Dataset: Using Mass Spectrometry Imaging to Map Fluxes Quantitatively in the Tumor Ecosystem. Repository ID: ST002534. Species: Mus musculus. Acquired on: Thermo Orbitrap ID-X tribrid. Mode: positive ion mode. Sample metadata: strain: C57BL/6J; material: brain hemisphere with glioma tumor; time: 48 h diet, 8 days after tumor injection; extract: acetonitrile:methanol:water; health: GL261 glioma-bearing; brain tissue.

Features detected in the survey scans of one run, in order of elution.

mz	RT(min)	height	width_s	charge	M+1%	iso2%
600.828	13.15	3.8e3	8	-	-	-
534.828	13.15	3.7e3	17	-	-	-
432.864	13.15	3.4e3	23	-	-	-
671.792	13.15	3.1e3	13	-	-	-
175.119	13.15	3.0e3	77	-	-	-
578.847	13.15	2.8e3	19	-	-	-
688.755	13.15	2.6e3	13	-	-	-
216.066	13.15	2.3e3	21	-	-	-
196.133	13.15	1.5e3	33	-	-	-
146.980	13.19	5.7e4	33	-	-	-
72.081	13.19	8.1e3	19	-	-	-
516.846	13.19	7.2e3	25	-	-	-
202.921	13.19	6.3e3	18	-	-	-
105.045	13.19	5.9e3	12	-	-	-
112.050	13.19	5.6e3	13	-	-	-
550.837	13.19	4.0e3	11	-	-	-
790.775	13.19	3.9e3	19	-	-	-
541.819	13.19	3.8e3	17	-	-	-
634.821	13.19	3.7e3	13	-	-	-
539.847	13.19	2.6e3	11	-	-	-
593.832	13.19	1.6e3	13	-	-	-
234.914	13.22	6.4e4	12	-	-	-
220.932	13.22	2.6e4	13	-	-	-
340.875	13.22	1.8e4	10	-	-	-
234.912	13.22	1.4e4	15	-	-	-
123.964	13.22	1.2e4	13	-	-	-
340.873	13.22	6.5e3	13	-	-	-
435.855	13.22	4.7e3	15	-	-	-
592.803	13.22	3.8e3	15	-	-	-
113.071	13.22	3.7e3	21	-	-	-
147.113	13.22	3.6e3	23	-	-	-
118.086	13.22	3.4e3	33	-	-	-
266.172	13.22	2.7e3	13	-	-	-
180.964	13.22	2.3e3	19	-	-	-
274.905	13.25	5.7e4	10	-	-	-
274.903	13.25	1.4e4	17	-	-	-
236.073	13.25	4.4e3	21	-	-	-
477.846	13.25	3.4e3	15	-	-	-
222.939	13.25	3.4e3	19	-	-	-
488.837	13.25	3.3e3	8	-	-	-
720.774	13.25	2.8e3	17	-	-	-
844.776	13.25	2.8e3	8	-	-	-
140.971	13.25	2.7e3	21	-	-	-
212.033	13.25	2.4e3	9	-	-	-
213.073	13.28	6.8e4	21	1	9	-
424.865	13.28	6.4e4	17	1	5	-
304.300	13.28	3.8e4	11	-	-	-
332.331	13.28	3.6e4	9	-	-	-
486.839	13.28	2.5e4	17	-	-	-
570.847	13.28	2.4e4	15	-	-	-
530.829	13.28	2.3e4	17	-	-	-
235.080	13.28	7.5e3	23	-	-	-
88.076	13.28	6.9e3	15	-	-	-
464.883	13.28	6.8e3	15	-	-	-
519.838	13.28	6.7e3	13	-	-	-
132.077	13.28	6.4e3	17	-	-	-
116.071	13.28	6.1e3	29	-	-	-
188.070	13.28	5.5e3	49	-	-	-
224.906	13.28	5.2e3	21	-	-	-
782.776	13.28	4.7e3	13	-	-	-
268.893	13.28	4.5e3	17	-	-	-
780.802	13.28	4.1e3	9	-	-	-
658.775	13.28	3.8e3	13	-	-	-
645.812	13.28	3.7e3	15	-	-	-
687.802	13.28	3.7e3	13	-	-	-
319.895	13.28	3.7e3	15	-	-	-
713.783	13.28	3.3e3	12	-	-	-
296.918	13.28	3.2e3	9	-	-	-
359.888	13.28	3.0e3	19	-	-	-
696.820	13.28	2.8e3	11	-	-	-
607.819	13.28	2.8e3	9	-	-	-
68.727	13.28	2.3e3	9	-	-	-
852.776	13.28	2.3e3	17	-	-	-
402.883	13.31	3.6e4	15	-	-	-
208.939	13.31	3.5e4	15	-	-	-
318.900	13.31	3.2e4	15	-	-	-
592.829	13.31	2.7e4	15	-	-	-
508.847	13.31	2.6e4	17	-	-	-
202.925	13.31	2.6e4	19	-	-	-
486.865	13.31	2.6e4	15	-	-	-
392.845	13.31	2.4e4	25	-	-	-
552.811	13.31	2.0e4	17	-	-	-
676.812	13.31	1.8e4	17	-	-	-
654.830	13.31	1.5e4	17	-	-	-
614.811	13.31	1.5e4	17	-	-	-
698.794	13.31	1.1e4	17	-	-	-
252.928	13.31	1.0e4	13	-	-	-
358.893	13.31	1.0e4	15	-	-	-
632.848	13.31	9.9e3	15	-	-	-
261.121	13.31	9.1e3	25	-	-	-
738.812	13.31	9.1e3	13	-	-	-
121.086	13.31	9.0e3	13	-	-	-
716.830	13.31	8.9e3	15	-	-	-
636.793	13.31	8.5e3	15	-	-	-
548.866	13.31	6.8e3	13	-	-	-
561.830	13.31	6.7e3	13	-	-	-
100.076	13.31	6.6e3	25	-	-	-
123.100	13.31	6.3e3	15	-	-	-
800.813	13.31	6.1e3	13	-	-	-
822.795	13.31	6.1e3	13	-	-	-
129.956	13.31	5.7e3	25	-	-	-
113.107	13.31	5.7e3	21	-	-	-
581.838	13.31	5.6e3	15	-	-	-
760.794	13.31	5.3e3	13	-	-	-
623.829	13.31	5.3e3	13	-	-	-
603.820	13.31	4.2e3	13	-	-	-
884.795	13.31	3.8e3	13	-	-	-
466.843	13.31	3.7e3	17	-	-	-
314.903	13.31	3.7e3	13	-	-	-
665.820	13.31	3.3e3	13	-	-	-
308.886	13.31	3.2e3	15	-	-	-
104.008	13.31	3.2e3	15	-	-	-
128.945	13.31	3.2e3	11	-	-	-
128.961	13.31	3.1e3	13	-	-	-
629.801	13.31	3.0e3	15	-	-	-
526.883	13.31	3.0e3	15	-	-	-
128.942	13.31	2.9e3	15	-	-	-
162.929	13.31	2.7e3	23	-	-	-
466.854	13.31	2.5e3	21	-	-	-
354.895	13.31	2.4e3	15	-	-	-
612.838	13.31	2.4e3	9	-	-	-
656.802	13.31	2.3e3	11	-	-	-
96.957	13.31	2.2e3	17	-	-	-
545.819	13.31	2.1e3	15	-	-	-
405.200	13.31	2.0e3	13	-	-	-
130.958	13.34	1.7e4	15	-	-	-
173.478	13.34	1.6e4	37	-	-	-
168.942	13.34	7.9e3	15	-	-	-
280.914	13.34	7.9e3	31	-	-	-
302.896	13.34	6.3e3	27	-	-	-
242.912	13.34	5.0e3	31	-	-	-
144.925	13.38	1.4e4	8	-	-	-
146.925	13.38	6.3e3	12	-	-	-
86.908	13.38	4.1e3	13	-	-	-
299.110	13.38	3.9e3	23	-	-	-
143.068	13.38	3.8e3	19	-	-	-
193.133	13.38	2.2e3	9	-	-	-
136.076	13.38	2.1e3	33	-	-	-
258.932	13.38	1.8e3	17	-	-	-
95.060	13.41	5.3e3	19	-	-	-
224.912	13.41	5.3e3	10	-	-	-
257.948	13.41	4.2e3	13	-	-	-
281.948	13.41	3.7e3	41	-	-	-
502.813	13.41	3.4e3	10	-	-	-
126.055	13.41	2.4e3	14	-	-	-
69.033	13.41	1.5e3	13	-	-	-
356.856	13.44	4.3e4	10	-	-	-
184.920	13.44	4.3e4	10	-	-	-
396.849	13.44	2.3e4	10	-	-	-
342.847	13.44	1.5e4	8	-	-	-
462.821	13.44	1.4e4	6	-	-	-
173.477	13.44	1.3e4	29	-	-	-
440.838	13.44	8.1e3	8	-	-	-
299.959	13.44	7.9e3	31	-	-	-
408.819	13.44	6.1e3	8	-	-	-
252.890	13.44	6.1e3	8	-	-	-
418.856	13.44	5.6e3	6	-	-	-
190.107	13.44	5.6e3	17	-	-	-
334.874	13.44	4.6e3	10	-	-	-
178.975	13.44	4.2e3	10	-	-	-
105.045	13.44	4.2e3	22	-	-	-
492.801	13.44	3.2e3	8	-	-	-
199.956	13.44	2.9e3	109	-	-	-
306.858	13.47	4.2e4	8	-	-	-
280.873	13.47	3.9e4	8	-	-	-
258.891	13.47	3.4e4	10	-	-	-
144.980	13.47	2.9e4	27	-	-	-
74.096	13.47	2.8e4	22	-	-	-
372.830	13.47	2.7e4	8	-	-	-
84.911	13.47	2.6e4	12	-	-	-
92.036	13.47	2.6e4	18	-	-	-
302.855	13.47	2.4e4	10	-	-	-
146.926	13.47	2.0e4	10	-	-	-
122.095	13.47	1.6e4	24	-	-	-
86.909	13.47	9.1e3	12	-	-	-
104.071	13.47	8.9e3	18	-	-	-
84.910	13.47	7.6e3	12	-	-	-
80.049	13.47	7.0e3	22	-	-	-
184.918	13.47	6.5e3	15	-	-	-
103.956	13.47	5.4e3	15	-	-	-
158.154	13.47	4.9e3	8	-	-	-
151.096	13.47	3.3e3	88	-	-	-
250.051	13.50	6.1e4	12	1	7	6
266.866	13.50	6.0e4	10	-	-	-
236.909	13.50	4.5e4	14	-	-	-
322.832	13.50	3.5e4	8	-	-	-
78.956	13.50	3.2e4	10	-	-	-
200.894	13.50	3.2e4	10	-	-	-
296.847	13.50	2.9e4	10	-	-	-
94.929	13.50	1.7e4	10	-	-	-
318.829	13.50	1.6e4	8	-	-	-
388.804	13.50	1.5e4	8	-	-	-
404.778	13.50	1.2e4	8	-	-	-
131.118	13.50	9.0e3	10	-	-	-
121.086	13.50	8.5e3	14	-	-	-
268.864	13.50	7.0e3	8	-	-	-
100.076	13.50	6.5e3	18	-	-	-
78.955	13.50	6.0e3	16	-	-	-
103.075	13.50	5.6e3	12	-	-	-
88.076	13.50	5.4e3	10	-	-	-
